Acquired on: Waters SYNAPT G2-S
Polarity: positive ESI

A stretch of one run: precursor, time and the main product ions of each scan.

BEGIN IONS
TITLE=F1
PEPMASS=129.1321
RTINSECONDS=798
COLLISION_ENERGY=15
84.073 999
END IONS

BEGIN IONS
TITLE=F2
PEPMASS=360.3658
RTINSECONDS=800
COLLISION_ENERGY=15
360.367 999
351.973 14
345.178 12
344.189 14
337.021 16
327.967 12
306.141 18
286.873 21
280.872 15
269.305 84
268.300 282
262.186 30
225.102 13
225.096 22
207.092 15
193.163 11
95.006 16
91.047 95
END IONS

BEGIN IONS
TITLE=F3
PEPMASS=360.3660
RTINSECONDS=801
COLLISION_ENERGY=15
360.367 999
316.833 28
301.121 31
300.225 19
285.139 21
269.301 136
268.298 495
257.067 18
254.105 17
180.806 70
177.036 17
163.072 18
142.074 24
92.051 39
91.047 131
91.044 27
84.073 50
65.032 23
END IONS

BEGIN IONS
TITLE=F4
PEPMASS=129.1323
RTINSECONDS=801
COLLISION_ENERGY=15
124.608 76
111.963 56
111.646 999
104.614 67
89.723 179
87.330 98
85.995 131
84.073 155
79.182 60
END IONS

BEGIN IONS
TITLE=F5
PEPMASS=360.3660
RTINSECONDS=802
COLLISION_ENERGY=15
360.366 999
342.104 19
318.073 17
315.837 28
313.178 53
301.177 45
282.056 21
275.173 29
269.303 100
268.849 29
268.299 377
268.278 16
256.157 20
253.156 24
190.102 45
92.051 22
91.047 167
58.056 18
END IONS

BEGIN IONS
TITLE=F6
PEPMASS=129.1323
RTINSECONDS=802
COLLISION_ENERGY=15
84.148 470
84.077 999
END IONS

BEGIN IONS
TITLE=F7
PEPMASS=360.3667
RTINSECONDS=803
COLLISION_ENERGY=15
360.366 999
307.246 21
293.886 34
269.306 17
269.299 104
268.299 478
259.887 22
254.243 17
247.091 29
246.733 18
241.923 17
228.214 22
225.178 24
216.789 21
170.090 18
137.091 20
113.900 44
91.047 153
END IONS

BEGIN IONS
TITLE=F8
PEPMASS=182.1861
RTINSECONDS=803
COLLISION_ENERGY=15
182.183 588
149.064 705
148.014 470
127.047 911
106.954 852
100.105 999
END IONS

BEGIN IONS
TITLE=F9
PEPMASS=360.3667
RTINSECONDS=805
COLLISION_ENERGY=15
360.365 999
349.897 24
343.897 19
341.084 27
331.033 19
287.183 22
270.306 19
269.300 45
269.229 15
269.108 25
268.298 411
226.212 19
212.065 13
164.078 13
93.064 17
91.049 97
91.043 27
74.054 29
END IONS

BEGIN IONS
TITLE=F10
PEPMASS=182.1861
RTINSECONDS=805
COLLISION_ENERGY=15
182.185 999
155.081 537
148.031 275
124.070 275
108.074 261
106.058 337
END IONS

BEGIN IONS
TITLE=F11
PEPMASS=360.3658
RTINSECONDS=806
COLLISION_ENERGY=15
360.366 999
300.018 30
291.089 29
282.337 20
278.154 32
269.310 23
269.302 48
268.299 547
267.813 20
226.010 26
198.150 33
181.075 32
152.884 85
112.103 16
91.047 175
91.038 24
83.080 17
54.936 33
END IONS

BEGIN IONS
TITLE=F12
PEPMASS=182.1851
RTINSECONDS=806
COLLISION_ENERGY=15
182.187 461
182.183 999
140.982 220
138.122 167
136.094 241
106.059 696
56.078 153
END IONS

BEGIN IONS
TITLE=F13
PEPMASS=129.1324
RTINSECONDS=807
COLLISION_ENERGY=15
129.132 254
125.278 525
125.252 237
115.206 440
112.104 898
110.818 322
86.089 999
END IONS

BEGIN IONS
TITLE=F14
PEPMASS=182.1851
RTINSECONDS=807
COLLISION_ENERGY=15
182.185 999
150.031 292
132.039 244
106.060 315
106.057 392
98.952 231
83.078 743
END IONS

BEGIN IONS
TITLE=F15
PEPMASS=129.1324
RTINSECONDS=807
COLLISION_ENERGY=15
127.047 288
112.105 999
END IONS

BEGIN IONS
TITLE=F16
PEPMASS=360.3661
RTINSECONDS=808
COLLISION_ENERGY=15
360.366 999
343.168 21
317.258 27
294.164 18
292.677 64
269.304 68
269.291 37
268.299 566
254.250 24
239.800 30
205.093 21
202.879 20
197.036 34
191.823 20
173.863 20
92.051 32
91.048 133
86.090 27
END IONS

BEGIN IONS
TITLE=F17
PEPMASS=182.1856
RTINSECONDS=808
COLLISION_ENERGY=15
182.185 999
120.075 432
120.038 513
100.106 432
81.064 642
80.048 700
73.100 594
END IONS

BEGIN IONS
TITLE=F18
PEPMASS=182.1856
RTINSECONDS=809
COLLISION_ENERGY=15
182.187 999
163.119 246
161.099 452
157.071 383
106.059 917
98.062 397
83.078 356
END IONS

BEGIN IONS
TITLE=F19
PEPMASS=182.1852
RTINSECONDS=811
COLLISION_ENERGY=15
182.185 153
164.027 87
137.068 145
136.840 100
93.076 32
93.038 999
83.080 298
END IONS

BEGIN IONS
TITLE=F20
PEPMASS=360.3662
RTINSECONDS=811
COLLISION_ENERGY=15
360.366 999
308.742 17
282.843 55
270.308 56
270.240 31
269.304 125
269.291 22
269.284 20
268.298 287
268.217 14
256.228 9
254.251 9
241.276 10
171.089 10
157.068 18
145.068 13
91.047 102
89.053 11
END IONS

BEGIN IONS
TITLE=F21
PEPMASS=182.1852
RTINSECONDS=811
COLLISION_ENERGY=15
168.107 120
155.056 229
136.106 96
106.058 241
104.064 150
95.032 999
93.049 126
84.081 193
END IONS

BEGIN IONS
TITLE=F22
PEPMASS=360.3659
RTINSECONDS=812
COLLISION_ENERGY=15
360.367 999
356.190 31
329.107 20
321.248 17
270.184 21
269.303 93
268.808 16
268.299 318
260.816 28
254.247 17
242.927 32
230.187 16
225.179 18
222.801 16
172.166 20
135.110 19
93.940 17
91.048 130
END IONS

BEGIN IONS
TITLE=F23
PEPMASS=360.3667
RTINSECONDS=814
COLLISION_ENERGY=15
360.365 999
314.056 15
296.289 17
295.041 25
272.826 25
269.300 50
268.298 371
265.097 21
248.898 27
236.192 60
227.155 21
217.024 76
215.252 160
139.929 18
91.048 235
86.089 16
65.032 22
58.059 30
END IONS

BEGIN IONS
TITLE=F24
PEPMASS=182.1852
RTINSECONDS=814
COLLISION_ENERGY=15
182.186 999
153.083 132
END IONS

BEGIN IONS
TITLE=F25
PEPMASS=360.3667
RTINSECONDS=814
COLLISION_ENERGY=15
360.365 999
358.152 27
348.336 45
342.248 16
320.668 17
305.093 16
270.304 23
269.302 94
268.300 404
268.293 85
258.191 16
226.127 15
199.914 15
195.993 64
156.073 16
115.124 20
91.048 112
59.060 15
END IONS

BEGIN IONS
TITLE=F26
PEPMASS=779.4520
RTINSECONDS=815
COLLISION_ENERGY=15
776.849 653
771.941 362
770.425 296
753.542 999
742.626 401
735.104 642
726.757 428
726.636 734
697.754 428
683.412 296
682.405 450
679.087 472
663.904 302
440.464 329
411.168 752
304.104 445
84.039 362
70.023 379
END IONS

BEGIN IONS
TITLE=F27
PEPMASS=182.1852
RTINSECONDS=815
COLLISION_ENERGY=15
157.075 999
142.074 709
133.309 480
83.078 935
70.740 451
END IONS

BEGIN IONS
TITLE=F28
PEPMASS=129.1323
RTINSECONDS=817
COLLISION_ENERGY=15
94.930 999
END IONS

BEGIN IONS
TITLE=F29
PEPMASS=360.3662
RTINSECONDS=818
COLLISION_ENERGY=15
360.366 999
345.278 20
285.190 23
270.308 23
269.302 124
268.850 16
268.299 539
253.947 19
253.098 14
248.197 14
244.914 16
240.278 21
203.245 14
141.099 40
98.054 14
91.048 237
76.031 32
70.057 24
END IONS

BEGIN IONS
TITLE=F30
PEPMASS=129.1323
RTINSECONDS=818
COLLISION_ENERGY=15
112.105 999
END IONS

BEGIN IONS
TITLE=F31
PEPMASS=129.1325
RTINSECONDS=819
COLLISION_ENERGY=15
117.859 833
112.107 999
END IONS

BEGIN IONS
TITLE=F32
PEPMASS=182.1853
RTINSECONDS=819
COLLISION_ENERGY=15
169.062 660
106.060 592
95.043 999
91.046 703
END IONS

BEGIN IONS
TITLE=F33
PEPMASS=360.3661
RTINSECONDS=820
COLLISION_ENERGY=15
360.366 999
319.167 13
316.734 30
301.097 11
279.884 21
269.303 70
268.783 15
268.299 511
266.021 13
257.227 23
252.104 13
246.143 14
225.185 16
171.108 11
153.059 11
128.942 119
91.048 199
58.058 19
END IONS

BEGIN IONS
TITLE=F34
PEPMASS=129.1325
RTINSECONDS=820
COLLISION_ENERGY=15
112.105 999
END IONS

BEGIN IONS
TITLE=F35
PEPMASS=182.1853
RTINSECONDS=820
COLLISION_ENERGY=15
182.187 999
155.931 764
153.033 725
152.056 450
129.038 294
79.047 411
END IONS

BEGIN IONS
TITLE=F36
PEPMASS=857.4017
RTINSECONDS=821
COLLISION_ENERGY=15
854.862 855
848.125 362
833.679 288
817.216 407
761.784 382
712.162 374
688.885 522
684.114 403
683.151 329
615.186 329
585.679 321
519.409 535
519.174 428
485.927 321
278.186 999
238.185 362
215.134 288
193.103 341
END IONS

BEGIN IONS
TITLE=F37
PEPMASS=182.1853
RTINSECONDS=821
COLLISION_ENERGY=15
182.184 396
174.206 999
167.078 551
157.086 448
END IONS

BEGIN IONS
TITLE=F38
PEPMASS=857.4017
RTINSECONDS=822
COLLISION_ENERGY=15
851.512 359
807.956 696
803.947 270
747.432 315
678.402 292
643.174 601
635.717 403
619.679 469
619.379 298
567.754 281
512.153 331
471.960 999
460.278 304
439.276 260
412.263 337
356.424 331
297.196 265
129.095 270
END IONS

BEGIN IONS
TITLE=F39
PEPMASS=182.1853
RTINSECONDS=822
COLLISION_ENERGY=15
165.096 605
138.060 999
109.069 657
85.921 394
END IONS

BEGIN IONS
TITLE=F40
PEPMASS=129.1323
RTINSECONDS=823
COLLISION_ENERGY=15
102.037 542
87.379 999
END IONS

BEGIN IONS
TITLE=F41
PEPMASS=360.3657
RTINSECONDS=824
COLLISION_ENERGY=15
360.366 999
322.247 14
317.148 22
297.772 12
270.304 11
269.314 12
269.301 42
268.300 292
258.284 12
257.917 26
253.084 16
234.182 34
194.952 83
142.155 22
123.073 14
111.051 15
92.048 11
91.049 155
END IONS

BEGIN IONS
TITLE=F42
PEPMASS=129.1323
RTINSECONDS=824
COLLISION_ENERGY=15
112.107 999
112.101 412
END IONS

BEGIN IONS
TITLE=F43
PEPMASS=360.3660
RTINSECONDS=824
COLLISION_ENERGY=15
360.366 999
329.224 18
269.299 21
268.300 250
268.289 35
264.237 16
246.203 49
229.165 24
226.934 26
217.275 21
203.137 16
189.020 19
171.972 31
155.029 90
144.834 27
92.051 18
91.047 124
72.073 19
END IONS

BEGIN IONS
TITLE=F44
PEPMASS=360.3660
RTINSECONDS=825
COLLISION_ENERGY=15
360.366 999
342.845 15
342.205 19
327.139 10
318.674 16
302.897 27
302.158 23
286.155 9
270.000 21
269.303 77
268.298 351
259.107 11
134.089 21
129.132 8
95.077 48
92.050 25
91.047 109
73.065 17
END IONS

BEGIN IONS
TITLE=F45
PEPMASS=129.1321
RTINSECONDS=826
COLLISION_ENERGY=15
84.073 999
END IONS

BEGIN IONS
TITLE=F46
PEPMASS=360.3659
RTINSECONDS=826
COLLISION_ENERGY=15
360.367 999
319.245 93
293.811 24
277.184 22
273.180 23
271.276 54
269.306 25
269.108 22
268.300 647
258.149 42
254.247 19
242.080 62
225.178 20
222.115 151
205.130 27
92.051 42
91.047 202
78.876 22
END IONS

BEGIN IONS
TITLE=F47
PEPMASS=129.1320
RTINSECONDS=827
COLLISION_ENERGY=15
112.103 782
112.091 825
84.075 999
END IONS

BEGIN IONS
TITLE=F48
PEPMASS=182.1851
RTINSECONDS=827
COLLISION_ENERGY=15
182.181 390
165.200 853
165.096 366
124.069 512
80.043 999
END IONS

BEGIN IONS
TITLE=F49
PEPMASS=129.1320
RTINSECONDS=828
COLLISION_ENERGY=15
112.107 999
84.073 511
END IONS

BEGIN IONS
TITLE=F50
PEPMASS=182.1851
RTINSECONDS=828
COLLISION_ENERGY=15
166.120 860
122.093 583
82.059 999
END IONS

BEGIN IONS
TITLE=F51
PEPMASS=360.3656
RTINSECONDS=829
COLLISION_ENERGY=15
360.367 999
327.773 25
317.050 12
274.763 10
271.203 10
270.303 13
269.327 21
269.301 69
268.297 427
242.178 22
231.856 13
216.104 12
215.093 15
195.090 10
173.127 23
123.073 11
91.052 23
91.048 98
END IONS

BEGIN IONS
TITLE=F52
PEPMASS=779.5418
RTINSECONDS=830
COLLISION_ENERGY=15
763.978 587
726.441 536
675.708 855
662.428 587
638.955 577
636.595 968
628.278 669
618.672 999
501.521 649
410.751 525
259.776 968
235.141 515
235.115 494
228.110 546
199.138 844
166.080 566
129.098 834
84.073 917
END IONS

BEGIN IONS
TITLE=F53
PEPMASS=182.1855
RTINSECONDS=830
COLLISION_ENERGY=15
182.186 428
165.094 285
123.088 530
95.017 999
END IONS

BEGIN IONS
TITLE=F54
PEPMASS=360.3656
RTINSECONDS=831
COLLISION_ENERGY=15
360.366 999
343.190 15
307.150 14
295.847 8
279.115 23
268.297 416
268.042 7
261.126 19
259.843 11
252.955 12
234.184 9
211.108 13
211.083 10
156.051 14
154.080 17
109.092 35
92.051 8
91.048 228
END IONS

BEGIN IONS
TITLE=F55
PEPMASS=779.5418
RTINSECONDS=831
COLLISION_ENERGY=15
767.956 500
713.417 656
682.415 812
661.423 697
640.377 572
630.339 427
619.816 999
613.007 687
602.409 687
558.003 489
556.832 479
538.297 687
485.263 614
409.023 489
372.690 833
361.189 437
225.168 937
141.097 583
END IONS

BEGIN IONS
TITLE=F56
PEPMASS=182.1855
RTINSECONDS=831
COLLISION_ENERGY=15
182.185 999
157.083 210
150.030 408
116.043 460
107.078 329
95.051 210
55.047 250
END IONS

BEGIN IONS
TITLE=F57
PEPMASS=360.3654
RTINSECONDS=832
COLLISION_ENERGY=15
360.366 999
333.015 29
319.153 18
305.162 12
270.304 32
269.298 57
268.880 11
268.867 13
268.298 397
227.196 13
225.187 18
218.123 12
202.216 17
148.074 26
107.081 14
105.061 12
92.050 24
91.048 200
END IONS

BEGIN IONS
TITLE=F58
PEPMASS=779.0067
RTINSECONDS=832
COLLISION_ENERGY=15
764.439 380
744.432 298
722.758 327
710.262 999
698.142 421
682.658 695
660.889 345
654.879 368
611.428 386
575.344 532
543.678 450
477.536 415
400.268 333
368.040 286
155.157 275
129.095 315
129.059 362
72.073 485
END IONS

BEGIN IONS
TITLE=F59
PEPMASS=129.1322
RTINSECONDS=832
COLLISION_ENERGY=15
114.084 649
112.104 721
85.080 999
83.910 938
END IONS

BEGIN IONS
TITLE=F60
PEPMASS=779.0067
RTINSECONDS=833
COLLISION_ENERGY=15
769.750 424
768.223 484
754.556 436
683.158 872
682.659 999
663.999 551
654.128 406
602.364 460
502.600 478
460.492 823
440.252 400
313.304 400
287.175 321
260.103 460
163.089 351
129.098 683
110.052 333
104.048 327
END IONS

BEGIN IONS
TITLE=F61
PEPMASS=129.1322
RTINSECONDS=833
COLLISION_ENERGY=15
97.911 999
79.792 964
79.745 576
73.696 689
END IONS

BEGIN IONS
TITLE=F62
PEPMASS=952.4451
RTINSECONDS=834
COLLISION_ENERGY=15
950.572 953
948.909 777
947.506 454
935.286 399
933.820 454
917.941 999
908.451 459
852.311 802
841.117 373
834.377 439
822.024 439
803.955 419
780.294 550
728.946 409
720.211 525
663.335 474
250.123 363
86.091 510
END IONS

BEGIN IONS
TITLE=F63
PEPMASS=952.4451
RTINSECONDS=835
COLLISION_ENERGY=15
952.458 174
952.439 305
946.547 150
903.305 155
874.086 165
799.967 116
782.486 214
757.094 127
731.461 127
697.641 100
656.109 197
595.265 95
452.422 102
296.772 100
243.132 104
183.142 114
176.184 999
86.089 127
END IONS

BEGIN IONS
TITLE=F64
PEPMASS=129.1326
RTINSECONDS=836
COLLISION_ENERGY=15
117.185 999
112.107 85
112.024 98
END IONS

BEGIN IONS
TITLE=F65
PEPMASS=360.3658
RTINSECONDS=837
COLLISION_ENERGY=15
360.366 999
343.119 15
311.002 23
300.135 11
296.070 14
272.260 12
269.303 88
268.299 315
268.229 19
267.748 10
226.212 14
200.903 20
196.237 12
159.093 22
147.099 16
147.058 12
91.047 124
59.060 10
END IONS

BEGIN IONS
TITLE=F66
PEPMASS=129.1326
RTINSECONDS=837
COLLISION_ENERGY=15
98.945 731
88.301 609
84.073 999
END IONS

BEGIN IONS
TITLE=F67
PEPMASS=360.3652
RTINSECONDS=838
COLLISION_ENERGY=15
360.366 999
357.431 17
347.310 14
326.985 18
317.748 24
285.061 14
270.304 14
270.243 16
269.303 79
268.299 536
254.241 13
244.921 14
241.115 16
240.266 14
222.118 24
162.053 26
127.084 13
91.047 118
END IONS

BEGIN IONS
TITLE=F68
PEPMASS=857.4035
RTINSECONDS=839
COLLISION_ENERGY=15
828.469 246
825.704 999
817.856 379
817.735 384
817.592 427
790.156 348
778.470 303
765.263 250
683.148 543
680.040 195
678.152 203
656.388 412
635.385 200
632.607 427
579.310 165
467.279 292
467.269 162
409.698 234
END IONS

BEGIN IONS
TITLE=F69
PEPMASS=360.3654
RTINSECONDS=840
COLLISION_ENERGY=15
360.367 999
346.256 25
343.273 18
306.358 25
270.715 13
270.226 14
269.302 122
269.296 38
268.858 21
268.298 379
242.173 16
166.075 22
154.080 17
112.103 30
97.056 24
92.050 31
91.048 270
81.101 27
END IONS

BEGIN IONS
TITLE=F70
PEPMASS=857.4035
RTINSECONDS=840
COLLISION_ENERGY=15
849.208 520
848.102 652
817.351 999
810.123 812
795.121 929
790.008 736
788.774 444
761.455 493
718.753 465
682.661 680
678.391 694
665.910 479
657.548 451
628.938 611
581.350 520
538.611 451
210.116 493
86.091 687
END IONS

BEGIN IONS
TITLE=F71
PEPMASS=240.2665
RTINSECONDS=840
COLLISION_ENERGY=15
240.270 523
209.861 571
209.250 254
201.201 301
200.173 365
185.892 285
183.079 999
171.106 333
138.865 967
137.050 333
129.127 333
123.088 634
95.006 297
84.073 887
END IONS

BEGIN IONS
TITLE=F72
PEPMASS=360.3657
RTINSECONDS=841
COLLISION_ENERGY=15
360.366 999
355.809 24
347.197 28
345.394 21
342.419 46
341.364 34
296.838 33
290.143 27
290.122 19
269.306 99
269.292 19
268.300 704
256.227 24
242.149 41
163.079 37
92.051 20
91.046 145
62.038 47
END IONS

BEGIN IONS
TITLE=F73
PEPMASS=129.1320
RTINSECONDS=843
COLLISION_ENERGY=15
88.107 999
END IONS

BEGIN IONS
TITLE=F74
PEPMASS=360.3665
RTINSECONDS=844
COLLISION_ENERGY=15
360.367 999
301.928 25
296.797 25
290.959 29
288.022 26
271.239 30
270.175 20
269.303 164
268.905 22
268.299 403
218.111 22
195.121 46
188.101 20
161.091 37
157.166 127
111.072 20
92.917 20
91.048 138
END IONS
